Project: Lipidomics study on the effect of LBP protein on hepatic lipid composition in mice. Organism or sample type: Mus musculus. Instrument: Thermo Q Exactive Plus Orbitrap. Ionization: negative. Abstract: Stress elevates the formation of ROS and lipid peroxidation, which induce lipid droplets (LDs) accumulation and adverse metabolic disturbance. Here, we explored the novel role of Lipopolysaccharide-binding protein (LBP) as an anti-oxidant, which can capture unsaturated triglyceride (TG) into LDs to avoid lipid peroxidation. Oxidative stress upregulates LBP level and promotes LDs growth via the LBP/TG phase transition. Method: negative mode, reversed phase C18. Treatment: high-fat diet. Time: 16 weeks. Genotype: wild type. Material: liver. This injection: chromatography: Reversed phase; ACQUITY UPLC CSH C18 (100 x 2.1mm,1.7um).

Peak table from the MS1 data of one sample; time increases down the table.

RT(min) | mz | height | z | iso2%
8.71 | 934.5176 | 2.6e5 | 1 | 42
8.71 | 964.5356 | 2.4e5 | 1 | -
8.71 | 1132.4589 | 2.3e5 | 1 | -
8.71 | 867.5449 | 2.2e5 | 1 | -
8.71 | 712.4879 | 2.1e5 | - | -
8.71 | 932.4616 | 1.9e5 | - | -
8.71 | 221.0227 | 1.9e5 | - | -
8.71 | 493.2385 | 1.8e5 | - | -
8.71 | 377.2701 | 1.5e5 | - | -
8.71 | 212.8958 | 1.4e5 | - | -
8.71 | 298.2446 | 1.2e5 | - | -
8.71 | 1038.4796 | 1.2e5 | - | -
8.71 | 255.1580 | 1.1e5 | - | -
8.71 | 344.1328 | 1.0e5 | - | -
8.71 | 1071.5002 | 1.0e5 | - | -
8.71 | 236.1033 | 9.3e4 | - | -
8.71 | 1793.0821 | 9.1e4 | - | -
8.71 | 229.6362 | 8.8e4 | - | -
8.71 | 297.2048 | 8.4e4 | - | -
8.71 | 313.1998 | 7.5e4 | - | -
8.71 | 341.2672 | 7.4e4 | - | -
8.71 | 396.8898 | 5.2e4 | - | -
8.74 | 226.7992 | 2.6e5 | - | -
8.74 | 977.5345 | 2.6e5 | - | -
8.74 | 217.0120 | 2.2e5 | - | -
8.74 | 1002.5064 | 2.1e5 | 1 | -
8.74 | 291.0391 | 2.0e5 | - | -
8.74 | 341.2308 | 1.5e5 | - | -
8.74 | 505.3290 | 1.4e5 | - | -
8.74 | 241.1426 | 1.1e5 | - | -
8.74 | 1105.4724 | 1.0e5 | - | -
8.74 | 1041.4817 | 9.7e4 | - | -
8.74 | 241.1061 | 8.6e4 | - | -
8.74 | 460.3271 | 8.5e4 | - | -
8.74 | 202.0126 | 8.1e4 | - | -
8.74 | 214.9506 | 8.0e4 | - | -
8.74 | 270.2136 | 7.9e4 | - | -
8.74 | 228.1583 | 7.4e4 | - | -
8.74 | 228.7967 | 7.4e4 | - | -
8.74 | 285.9064 | 7.1e4 | - | -
8.74 | 257.1011 | 7.0e4 | - | -
8.74 | 283.2258 | 6.5e4 | - | -
8.74 | 213.0133 | 6.3e4 | - | -
8.74 | 239.1633 | 5.8e4 | - | -
8.76 | 471.3294 | 2.0e5 | - | -
8.76 | 379.2658 | 1.8e5 | - | -
8.76 | 1184.4728 | 1.6e5 | 1 | -
8.76 | 1117.4895 | 1.0e5 | - | -
8.76 | 215.9857 | 1.0e5 | - | -
8.76 | 467.2395 | 9.3e4 | - | -
8.76 | 658.3965 | 8.6e4 | - | -
8.76 | 228.9582 | 8.3e4 | - | -
8.76 | 346.0155 | 7.5e4 | - | -
8.76 | 217.1058 | 6.2e4 | - | -
8.78 | 722.4568 | 2.7e5 | - | -
8.78 | 226.9641 | 1.7e5 | - | -
8.78 | 814.5553 | 1.4e5 | - | -
8.78 | 443.2981 | 9.4e4 | - | -
8.78 | 204.0283 | 9.1e4 | - | -
8.78 | 298.9998 | 8.0e4 | - | -
8.78 | 436.8749 | 7.9e4 | - | -
8.78 | 527.3914 | 7.6e4 | - | -
8.78 | 442.8909 | 7.1e4 | - | -
8.81 | 1080.5315 | 2.4e5 | - | -
8.81 | 866.5424 | 1.5e5 | - | -
8.81 | 402.8821 | 1.1e5 | - | -
8.81 | 241.0235 | 7.0e4 | - | -
8.81 | 294.1769 | 6.7e4 | - | -
8.81 | 230.0471 | 5.0e4 | - | -
8.83 | 349.8723 | 2.3e5 | - | -
8.83 | 699.4736 | 2.1e5 | 1 | -
8.83 | 248.8979 | 9.1e4 | - | -
8.83 | 404.8793 | 8.0e4 | - | -
8.83 | 616.4949 | 6.2e4 | - | -
8.83 | 203.0904 | 6.1e4 | - | -
8.83 | 968.5042 | 5.4e4 | - | -
8.83 | 395.8914 | 5.3e4 | - | -
8.83 | 1077.4668 | 4.2e4 | - | -
8.85 | 805.5196 | 2.5e5 | 1 | -
8.85 | 945.5050 | 2.3e5 | 1 | -
8.85 | 687.5375 | 2.3e5 | - | -
8.85 | 799.5227 | 2.2e5 | - | -
8.85 | 961.4777 | 2.1e5 | - | -
8.85 | 873.5065 | 2.0e5 | 1 | -
8.85 | 1013.4930 | 2.0e5 | 1 | -
8.85 | 829.4676 | 1.5e5 | - | -
8.85 | 764.5512 | 1.5e5 | - | -
8.85 | 899.5095 | 1.3e5 | - | -
8.85 | 889.4909 | 1.3e5 | - | -
8.85 | 459.3237 | 1.3e5 | - | -
8.85 | 1087.4969 | 1.2e5 | 1 | -
8.85 | 1029.4654 | 1.1e5 | - | -
8.85 | 941.4914 | 1.1e5 | - | -
8.85 | 746.4835 | 1.1e5 | - | -
8.85 | 388.8714 | 9.9e4 | - | -
8.85 | 1081.4766 | 9.6e4 | - | -
8.85 | 384.8588 | 9.3e4 | - | -
8.85 | 207.0644 | 7.9e4 | - | -
8.85 | 239.9472 | 6.7e4 | - | -
8.85 | 279.8549 | 6.5e4 | - | -
